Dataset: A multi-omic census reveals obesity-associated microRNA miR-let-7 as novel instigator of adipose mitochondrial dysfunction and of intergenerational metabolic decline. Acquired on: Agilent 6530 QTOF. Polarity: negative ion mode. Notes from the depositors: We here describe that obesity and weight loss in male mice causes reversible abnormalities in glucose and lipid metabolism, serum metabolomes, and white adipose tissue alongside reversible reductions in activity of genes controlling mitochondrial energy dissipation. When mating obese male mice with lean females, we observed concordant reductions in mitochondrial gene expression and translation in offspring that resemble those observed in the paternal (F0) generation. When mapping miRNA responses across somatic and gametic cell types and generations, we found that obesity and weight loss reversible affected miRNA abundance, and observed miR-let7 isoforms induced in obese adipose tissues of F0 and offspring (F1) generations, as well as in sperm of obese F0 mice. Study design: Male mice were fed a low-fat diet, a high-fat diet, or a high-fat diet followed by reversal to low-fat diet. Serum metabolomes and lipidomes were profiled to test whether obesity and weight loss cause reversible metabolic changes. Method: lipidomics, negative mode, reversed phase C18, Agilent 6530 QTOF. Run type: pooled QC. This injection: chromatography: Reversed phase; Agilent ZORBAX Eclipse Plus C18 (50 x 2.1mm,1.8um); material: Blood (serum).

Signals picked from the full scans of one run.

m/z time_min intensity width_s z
581.432 6.59 2.3e3 6 1
869.653 6.59 2.0e3 7 -
821.628 6.59 1.7e3 9 1
1173.684 6.59 1.7e3 7 1
1085.666 6.59 1.6e3 7 1
101.023 6.59 1.2e3 7 -
852.653 6.60 1.3e3 8 -
212.103 6.60 1.2e3 6 -
1011.678 6.60 1.1e3 5 -
1091.682 6.61 2.7e3 7 1
1003.661 6.61 1.8e3 9 1
899.655 6.61 1.8e3 17 -
195.087 6.61 1.5e3 11 -
202.035 6.61 1.3e3 4 -
1167.668 6.61 1.2e3 8 1
466.311 6.61 1.2e3 45 -
771.636 6.62 2.4e3 9 1
1010.681 6.63 2.6e3 9 -
197.052 6.63 2.3e3 79 -
288.018 6.63 1.7e3 3 -
888.662 6.63 1.2e3 7 -
704.557 6.63 1.2e3 10 1
628.536 6.63 1.1e3 7 -
930.660 6.63 1.5e3 7 -
859.669 6.63 1.4e3 7 -
970.711 6.63 1.2e3 13 1
297.083 6.63 1.2e3 24 -
217.123 6.64 2.1e3 5 -
269.090 6.64 2.0e3 3 -
926.672 6.64 1.4e3 9 -
531.444 6.64 1.2e3 6 -
313.081 6.65 2.8e3 7 -
890.688 6.65 1.8e3 12 1
294.182 6.65 1.6e3 14 -
171.137 6.65 1.2e3 9 -
803.658 6.65 1.2e3 7 -
849.644 6.66 3.2e3 9 1
942.684 6.66 2.8e3 7 1
914.658 6.66 2.5e3 10 -
832.643 6.66 2.1e3 11 -
836.636 6.66 2.1e3 7 -
209.007 6.66 2.0e3 48 -
300.013 6.66 1.6e3 17 -
873.013 6.66 1.1e3 10 -
804.613 6.67 2.6e3 10 1
1199.703 6.67 1.7e3 9 -
225.010 6.67 1.5e3 7 -
699.523 6.67 1.5e3 7 -
723.524 6.67 1.1e3 4 -
931.669 6.67 1.1e3 11 -
797.653 6.68 2.7e3 9 -
1118.699 6.68 2.2e3 10 1
1193.685 6.68 1.4e3 9 1
1029.677 6.68 2.0e3 8 1
203.032 6.68 1.3e3 31 -
837.638 6.68 1.3e3 7 1
833.644 6.68 1.1e3 14 -
155.003 6.69 1.8e3 13 -
325.185 6.69 1.1e3 17 -
1117.698 6.70 2.8e3 10 -
1111.683 6.70 1.9e3 9 1
915.661 6.70 1.5e3 6 -
1037.699 6.70 1.4e3 8 -
447.037 6.70 1.3e3 21 -
1200.712 6.70 1.2e3 10 1
1275.683 6.70 1.1e3 9 -
221.009 6.70 1.1e3 4 -
422.136 6.71 2.6e3 68 -
1281.702 6.71 1.3e3 10 1
650.573 6.72 3.2e3 8 1
884.667 6.72 1.4e3 10 -
916.699 6.72 1.4e3 6 1
930.650 6.72 1.3e3 7 -
219.008 6.72 1.3e3 21 -
908.654 6.72 2.8e3 8 1
626.571 6.72 2.7e3 8 1
269.094 6.72 2.1e3 5 -
863.655 6.72 1.6e3 13 -
234.978 6.72 1.2e3 8 -
886.693 6.73 2.7e3 7 1
936.676 6.73 1.7e3 8 1
430.159 6.73 1.4e3 16 -
212.102 6.73 1.2e3 15 -
940.671 6.74 2.3e3 7 1
283.036 6.74 1.8e3 33 -
857.668 6.74 1.8e3 10 -
816.598 6.74 1.2e3 6 -
889.672 6.74 1.2e3 9 -
311.170 6.74 1.1e3 6 -
703.008 6.74 1.1e3 5 -
700.595 6.74 1.1e3 9 -
862.655 6.75 2.8e3 9 -
968.699 6.75 2.1e3 6 1
172.034 6.75 1.2e3 32 -
499.174 6.76 2.0e3 59 -
409.312 6.77 1.5e3 31 -
423.144 6.77 1.4e3 18 -
912.663 6.77 1.3e3 16 -
482.152 6.77 1.3e3 40 -
611.581 6.77 1.2e3 9 -
764.560 6.77 1.1e3 8 -
729.565 6.77 1.7e3 10 -
113.074 6.78 2.9e3 34 -
790.576 6.78 1.2e3 9 -
646.551 6.79 1.4e3 7 -
294.180 6.79 1.2e3 6 -
610.580 6.80 2.6e3 7 -
724.571 6.80 2.4e3 7 1
253.038 6.80 1.3e3 7 -
341.113 6.81 2.6e3 57 -
825.665 6.81 2.2e3 6 -
812.582 6.81 1.7e3 8 1
640.585 6.81 1.3e3 13 1
403.008 6.81 1.2e3 47 -
766.577 6.81 1.1e3 4 -
666.604 6.82 2.0e3 10 -
376.104 6.82 2.0e3 23 -
455.015 6.82 1.8e3 13 -
396.394 6.82 2.1e3 11 1
282.252 6.82 1.9e3 8 -
477.394 6.82 1.3e3 11 1
464.015 6.82 1.2e3 4 -
676.587 6.83 2.9e3 6 -
179.060 6.83 2.1e3 19 -
197.966 6.83 1.4e3 16 -
875.661 6.84 3.1e3 10 -
638.573 6.84 2.3e3 6 1
423.149 6.84 1.4e3 18 -
397.230 6.84 1.3e3 36 -
288.017 6.84 1.3e3 2 -
297.089 6.84 1.2e3 6 -
101.005 6.85 2.3e3 17 -
155.003 6.85 1.6e3 7 -
677.582 6.85 1.6e3 5 -
337.232 6.86 1.7e3 34 -
138.023 6.86 1.6e3 19 -
335.035 6.86 1.6e3 9 -
401.140 6.86 1.2e3 16 -
623.574 6.87 2.5e3 8 1
223.144 6.87 2.0e3 15 -
221.003 6.87 1.3e3 3 -
696.607 6.87 2.1e3 11 1
359.000 6.87 1.8e3 17 -
321.006 6.87 1.4e3 15 -
449.002 6.87 1.4e3 33 -
876.662 6.88 1.5e3 16 -
195.088 6.88 1.3e3 6 -
636.592 6.88 1.1e3 8 -
861.668 6.89 1.3e3 4 -
695.537 6.90 2.4e3 11 -
417.038 6.90 1.1e3 38 -
241.219 6.91 1.1e3 23 -
280.983 6.92 1.6e3 8 -
219.010 6.92 1.4e3 12 -
233.032 6.94 2.1e3 26 -
288.018 6.94 1.5e3 5 -
1023.696 6.94 1.2e3 8 -
875.680 6.95 2.2e3 6 -
906.662 6.95 1.4e3 11 1
664.589 6.95 1.3e3 8 1
941.688 6.96 2.9e3 8 -
910.660 6.96 2.2e3 8 1
217.126 6.96 1.9e3 4 -
862.618 6.96 1.5e3 6 -
284.271 6.96 1.2e3 21 -
253.034 6.97 1.1e3 6 -
155.007 6.97 2.0e3 11 -
581.397 6.97 1.3e3 24 -
906.672 6.97 1.2e3 10 -
784.994 6.97 1.1e3 3 -
447.034 6.97 1.1e3 20 -
858.663 6.98 2.3e3 9 -
841.636 6.98 2.2e3 7 -
818.955 6.98 1.2e3 4 -
1173.760 6.99 2.9e3 7 1
1006.679 6.99 1.6e3 10 1
883.663 6.99 1.6e3 12 -
946.657 6.99 1.5e3 8 1
181.075 6.99 1.2e3 6 -
221.007 6.99 1.2e3 4 -
901.657 6.99 1.2e3 5 -
940.652 7.01 1.7e3 8 -
912.680 7.01 1.1e3 6 -
882.660 7.01 1.9e3 14 -
850.652 7.01 1.6e3 9 -
956.699 7.01 1.5e3 8 -
867.655 7.01 1.3e3 10 -
276.995 7.04 2.8e3 76 -
855.675 7.04 2.0e3 8 -
983.008 7.04 1.2e3 35 -
884.667 7.05 1.3e3 12 -
225.017 7.05 1.1e3 7 -
890.669 7.06 3.2e3 8 1
754.577 7.06 1.9e3 8 1
861.685 7.06 1.3e3 7 -
809.988 7.06 1.2e3 3 -
219.007 7.06 1.2e3 5 -
812.665 7.07 2.4e3 7 1
785.000 7.07 1.4e3 3 -
677.530 7.07 1.3e3 6 -
